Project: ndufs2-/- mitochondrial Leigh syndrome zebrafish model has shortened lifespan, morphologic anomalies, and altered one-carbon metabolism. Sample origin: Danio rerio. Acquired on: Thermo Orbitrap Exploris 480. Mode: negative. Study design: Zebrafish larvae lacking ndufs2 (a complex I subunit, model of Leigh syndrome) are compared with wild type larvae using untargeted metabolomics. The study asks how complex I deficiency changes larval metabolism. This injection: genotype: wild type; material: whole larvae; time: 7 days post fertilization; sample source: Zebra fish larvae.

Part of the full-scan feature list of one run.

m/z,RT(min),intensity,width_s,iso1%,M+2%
196.903,12.76,2.9e5,19,-,-
286.913,12.76,2.4e5,12,-,-
196.905,12.76,2.0e5,22,-,-
274.880,12.76,1.3e5,16,-,-
227.102,12.78,2.4e5,16,-,-
172.958,12.83,2.1e6,19,-,-
134.048,12.83,1.7e5,106,-,-
269.249,12.88,5.8e5,46,-,-
262.956,12.88,1.7e5,111,-,-
208.935,12.90,6.3e5,10,-,-
255.108,12.90,2.5e5,6,-,-
122.025,12.90,1.4e5,9,-,-
178.973,12.93,1.2e5,115,-,-
166.055,12.98,2.0e5,253,-,-
257.972,13.00,6.0e5,9,-,-
269.213,13.02,4.7e5,45,-,-
147.030,13.02,1.7e5,69,-,-
225.005,13.02,1.2e5,14,-,-
272.884,13.05,1.4e6,13,-,-
154.948,13.05,5.0e5,91,-,-
232.925,13.05,5.0e5,98,-,-
131.083,13.05,2.1e5,20,-,-
178.015,13.05,1.9e5,19,-,-
122.025,13.05,1.7e5,9,-,-
112.052,13.07,1.2e6,14,-,-
101.025,13.07,9.2e5,24,6,-
117.020,13.07,8.2e5,27,-,-
270.008,13.07,5.5e5,11,15,-
235.954,13.07,1.9e5,62,-,-
174.955,13.07,1.7e5,30,-,-
231.064,13.07,1.2e5,23,-,-
173.958,13.09,2.8e5,106,-,-
255.108,13.12,6.1e5,20,-,-
232.980,13.12,2.6e5,106,-,-
505.980,13.14,4.8e5,14,12,-
253.218,13.17,5.5e5,33,-,-
252.486,13.17,2.0e5,14,-,-
426.023,13.17,1.6e5,17,-,-
122.025,13.17,1.5e5,11,-,-
119.035,13.21,4.6e5,30,-,-
270.102,13.24,2.4e5,254,-,-
238.892,13.26,4.2e5,14,-,-
112.052,13.31,1.1e6,20,-,-
101.025,13.31,7.4e5,9,-,-
112.986,13.36,8.6e5,13,-,-
122.025,13.38,1.6e5,6,-,-
101.025,13.43,8.1e5,12,-,-
112.986,13.43,7.7e5,6,-,-
221.025,13.48,1.9e6,73,-,-
388.892,13.48,2.2e5,111,-,-
112.052,13.53,9.3e5,12,-,-
122.025,13.53,1.6e5,13,-,-
255.238,13.53,1.1e5,119,-,-
272.884,13.57,9.8e5,9,-,-
208.935,13.57,5.6e5,22,-,-
174.955,13.60,1.6e5,29,-,-
449.106,13.60,1.4e5,17,-,-
406.903,13.65,5.7e5,75,-,-
99.009,13.67,2.1e5,12,-,-
255.229,13.67,1.2e5,35,-,-
256.237,13.70,2.1e6,7,-,-
196.971,13.70,1.3e5,99,-,-
172.958,13.72,1.9e6,10,-,-
203.057,13.72,1.8e6,10,-,-
112.052,13.72,1.1e6,10,-,-
128.036,13.72,1.0e6,59,-,-
272.884,13.72,6.9e5,10,-,-
253.218,13.72,5.5e5,45,-,-
269.213,13.72,4.8e5,13,-,-
171.103,13.72,4.0e5,65,-,-
191.020,13.74,1.8e6,13,-,-
224.166,13.77,1.3e5,105,-,-
310.915,13.77,1.2e5,56,-,-
370.882,13.82,1.5e5,72,20,-
352.926,13.82,1.3e5,102,-,-
221.025,13.84,2.0e6,13,-,-
269.249,13.84,5.5e5,50,-,-
121.030,13.84,5.0e5,56,-,-
327.182,13.86,1.3e5,111,-,-
272.884,13.89,8.8e5,10,-,-
172.958,13.91,2.0e6,19,-,-
256.237,13.91,1.8e6,11,-,-
89.025,13.94,1.9e6,9,-,-
112.052,13.94,9.8e5,11,-,-
117.020,13.94,7.6e5,29,7,-
223.020,13.94,1.5e5,108,-,-
151.062,13.96,4.2e5,37,6,-
214.981,13.98,4.4e5,118,-,-
263.036,13.98,1.5e5,82,-,-
191.020,14.01,1.6e6,36,-,-
250.948,14.01,2.8e5,116,-,-
122.025,14.01,1.8e5,10,-,-
142.021,14.01,1.3e5,128,-,-
174.955,14.03,1.2e5,9,-,-
99.008,14.08,4.9e5,14,-,-
141.017,14.10,2.1e6,26,-,-
116.973,14.10,1.5e5,104,-,-
112.052,14.13,9.6e5,9,-,-
117.020,14.13,7.8e5,16,-,-
119.035,14.13,4.4e5,66,-,-
221.025,14.17,2.1e6,36,-,-
112.986,14.17,8.6e5,47,-,-
241.218,14.17,5.7e5,45,-,-
269.213,14.17,4.4e5,36,-,-
99.009,14.17,2.2e5,26,-,-
299.003,14.17,1.2e5,108,-,-
370.936,14.17,1.1e5,86,-,-
156.991,14.20,9.0e5,125,6,-
99.007,14.20,5.7e5,37,-,-
174.955,14.20,1.5e5,6,-,-
201.026,14.22,9.7e5,78,-,-
172.958,14.29,2.1e6,20,-,-
94.993,14.29,1.5e5,115,-,-
154.960,14.29,1.4e5,106,-,-
147.030,14.29,1.3e5,26,-,-
269.249,14.32,4.6e5,7,-,-
222.029,14.34,1.6e5,102,-,-
101.025,14.37,8.8e5,19,-,-
256.992,14.37,5.0e5,118,-,-
122.025,14.37,1.9e5,23,-,-
137.004,14.39,6.3e5,111,-,-
208.935,14.39,4.9e5,11,-,-
89.025,14.41,2.1e6,30,-,-
112.986,14.41,8.0e5,16,-,-
253.218,14.41,5.0e5,22,-,-
269.249,14.41,4.9e5,9,-,-
297.244,14.41,2.8e5,7,-,-
292.959,14.44,3.2e5,108,-,-
255.236,14.49,2.4e5,6,-,-
